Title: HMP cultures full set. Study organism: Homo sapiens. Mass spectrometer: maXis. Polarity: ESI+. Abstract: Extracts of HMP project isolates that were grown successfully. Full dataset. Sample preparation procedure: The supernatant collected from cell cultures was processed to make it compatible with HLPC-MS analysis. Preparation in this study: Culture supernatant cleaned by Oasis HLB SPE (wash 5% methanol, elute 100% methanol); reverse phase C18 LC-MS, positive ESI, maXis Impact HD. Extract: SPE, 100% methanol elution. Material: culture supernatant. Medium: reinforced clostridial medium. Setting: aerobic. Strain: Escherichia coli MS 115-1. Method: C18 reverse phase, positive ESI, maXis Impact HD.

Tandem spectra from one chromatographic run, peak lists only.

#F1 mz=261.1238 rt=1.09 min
-----
81.0485 = 13
84.0775 = 31
86.0951 = 22
88.0341 = 13
88.0500 = 11
116.0704 = 10
120.0797 = 27
124.0778 = 18
129.1026 = 18
130.0628 = 17
132.0801 = 76
141.1001 = 12
142.0696 = 12
143.0751 = 17
144.0797 = 100
145.0851 = 31
146.0581 = 25
150.8730 = 13
156.0912 = 19
168.0859 = 12
170.0957 = 17
175.0839 = 26
181.0872 = 15
182.0699 = 13
187.0863 = 12
188.0706 = 68
203.0832 = 21
217.0941 = 68
218.1034 = 13
219.0772 = 13
229.0518 = 17
242.0977 = 11
244.0966 = 34
245.0932 = 70
246.0828 = 12
261.1270 = 51
-----

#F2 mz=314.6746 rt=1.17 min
-----
84.0436 = 34
86.0941 = 42
110.0715 = 19
114.0678 = 21
116.0688 = 47
120.0802 = 55
126.1099 = 32
127.0907 = 23
128.0017 = 21
128.0707 = 23
130.0674 = 36
136.0724 = 24
143.1166 = 100
149.0760 = 27
155.0603 = 31
157.0576 = 21
159.0716 = 22
160.0329 = 25
167.0756 = 26
167.9454 = 25
168.1056 = 30
175.1218 = 51
187.0728 = 34
214.1234 = 19
215.1419 = 24
216.1425 = 31
219.1186 = 27
252.0991 = 23
268.1071 = 21
271.1844 = 23
283.1934 = 25
285.1232 = 21
289.0435 = 24
-----

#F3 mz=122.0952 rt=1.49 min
-----
88.0234 = 11
98.9404 = 14
99.9447 = 8
100.9354 = 14
104.0082 = 15
105.0672 = 100
109.0722 = 12
110.0129 = 11
122.0951 = 23
-----

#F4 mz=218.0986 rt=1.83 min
-----
86.0210 = 28
95.0236 = 35
97.0625 = 18
104.0300 = 50
108.9978 = 9
110.9733 = 49
113.0349 = 69
115.0728 = 17
120.0791 = 17
121.0577 = 27
122.0422 = 22
124.9906 = 58
128.0623 = 8
128.9864 = 31
130.0635 = 19
134.0458 = 21
139.0663 = 8
143.0030 = 36
143.0365 = 30
143.0532 = 20
144.0821 = 40
145.0810 = 17
152.0603 = 46
153.0212 = 60
155.0708 = 8
156.0798 = 9
161.0641 = 100
162.0538 = 8
170.0669 = 36
171.0328 = 66
172.0363 = 8
177.1230 = 9
187.9639 = 8
189.0429 = 59
196.0810 = 11
207.0557 = 13
-----

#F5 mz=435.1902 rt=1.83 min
-----
86.0954 = 7
110.9724 = 6
112.0863 = 6
115.0844 = 6
121.0823 = 11
125.0324 = 7
129.1076 = 8
143.0367 = 53
153.0208 = 26
161.0478 = 28
161.9126 = 6
168.0763 = 13
171.0328 = 20
175.1193 = 11
189.0448 = 33
207.0554 = 16
211.0995 = 6
211.1413 = 9
212.1142 = 6
225.0690 = 8
226.1174 = 6
229.1110 = 16
275.1219 = 22
293.1251 = 11
303.1142 = 40
304.1136 = 9
319.0596 = 12
321.1202 = 100
322.1257 = 6
339.1310 = 22
339.1645 = 9
340.1351 = 7
402.2162 = 7
416.2188 = 8
433.1678 = 7
433.2221 = 51
-----

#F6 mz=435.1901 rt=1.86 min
-----
86.0911 = 15
115.0924 = 14
120.0794 = 34
128.0678 = 16
128.1037 = 15
134.0686 = 13
136.0755 = 20
143.0352 = 15
153.0219 = 15
171.0376 = 16
173.1273 = 16
175.1201 = 16
181.0847 = 12
183.1477 = 13
185.1274 = 12
189.0425 = 15
207.0647 = 13
211.1433 = 53
225.0724 = 16
227.1397 = 47
261.0788 = 12
266.1017 = 13
275.1157 = 33
293.1246 = 31
301.0576 = 14
301.1048 = 18
303.1150 = 17
320.1648 = 12
321.1214 = 46
323.1873 = 15
337.1860 = 13
339.1283 = 12
389.1606 = 16
418.5053 = 13
431.1872 = 12
433.2237 = 100
-----

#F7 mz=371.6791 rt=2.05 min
-----
84.0475 = 5
85.0477 = 4
86.0968 = 10
91.0527 = 12
99.0431 = 4
119.0490 = 17
120.0589 = 4
129.1023 = 9
136.0756 = 100
143.0736 = 5
147.0398 = 5
148.0643 = 6
153.0651 = 6
155.0838 = 5
157.1077 = 5
166.0979 = 8
172.0876 = 5
194.0833 = 4
195.1152 = 5
197.1272 = 10
226.1003 = 4
235.0851 = 4
239.1029 = 9
239.1290 = 6
245.1135 = 7
252.1532 = 6
259.1100 = 15
263.1639 = 5
275.1476 = 11
292.1779 = 4
303.1464 = 6
320.1714 = 8
332.1188 = 5
343.0695 = 4
343.1820 = 5
353.1046 = 4
-----

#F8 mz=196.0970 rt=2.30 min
-----
92.0479 = 2
93.0665 = 3
94.0611 = 2
105.0695 = 4
106.0637 = 7
116.0631 = 4
117.0558 = 3
118.0674 = 5
120.0424 = 6
133.0874 = 3
133.1100 = 3
134.0971 = 9
138.0534 = 12
139.1226 = 3
150.0556 = 63
151.0620 = 6
154.0727 = 3
160.0741 = 5
163.0600 = 5
165.0599 = 3
169.1375 = 2
172.9898 = 3
178.0869 = 15
179.0857 = 2
191.0737 = 3
196.0981 = 100
-----

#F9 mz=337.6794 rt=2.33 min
-----
84.0435 = 5
86.0955 = 4
115.0868 = 2
120.0806 = 2
130.0493 = 15
136.0743 = 12
143.1172 = 76
144.1198 = 7
147.0758 = 20
171.1132 = 15
227.1025 = 11
233.1285 = 21
234.1329 = 3
244.1291 = 100
245.1323 = 14
261.1231 = 16
268.1670 = 4
330.1844 = 2
-----

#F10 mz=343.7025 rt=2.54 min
-----
86.0963 = 7
98.0600 = 3
112.0866 = 19
113.0693 = 4
115.0855 = 2
120.0798 = 11
127.0855 = 18
140.0789 = 4
142.0974 = 41
152.0823 = 3
154.0972 = 4
155.0819 = 13
156.0941 = 20
157.1083 = 8
169.1076 = 27
170.1121 = 2
172.1096 = 3
183.1480 = 6
185.1636 = 2
186.1344 = 19
197.1029 = 11
214.1294 = 45
215.1340 = 4
216.1343 = 2
217.1335 = 9
229.1546 = 100
230.1577 = 7
243.1340 = 2
294.1559 = 3
295.1868 = 2
310.1976 = 3
311.1827 = 13
-----

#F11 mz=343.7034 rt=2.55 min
-----
86.0966 = 2
112.0869 = 13
113.0710 = 2
120.0801 = 10
127.0863 = 9
140.0805 = 3
142.0971 = 34
154.0983 = 2
155.0815 = 7
156.0950 = 17
157.1078 = 8
169.1085 = 16
183.1489 = 4
185.1644 = 2
186.1353 = 14
197.1032 = 7
214.1293 = 35
215.1297 = 2
216.1331 = 3
217.1340 = 5
229.1546 = 100
230.1584 = 11
310.1978 = 2
311.1824 = 10
-----

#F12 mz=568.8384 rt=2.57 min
-----
84.0444 = 2
84.0805 = 3
86.0959 = 9
102.0553 = 3
115.0872 = 5
120.0797 = 2
129.1017 = 9
133.0614 = 5
136.0738 = 2
183.1483 = 5
197.1282 = 2
198.1235 = 6
210.1606 = 2
213.0866 = 7
226.1188 = 22
228.1693 = 2
229.1553 = 2
230.1141 = 100
231.0992 = 11
231.1161 = 10
242.1481 = 2
243.1379 = 2
329.1846 = 3
339.2027 = 8
468.2444 = 4
-----
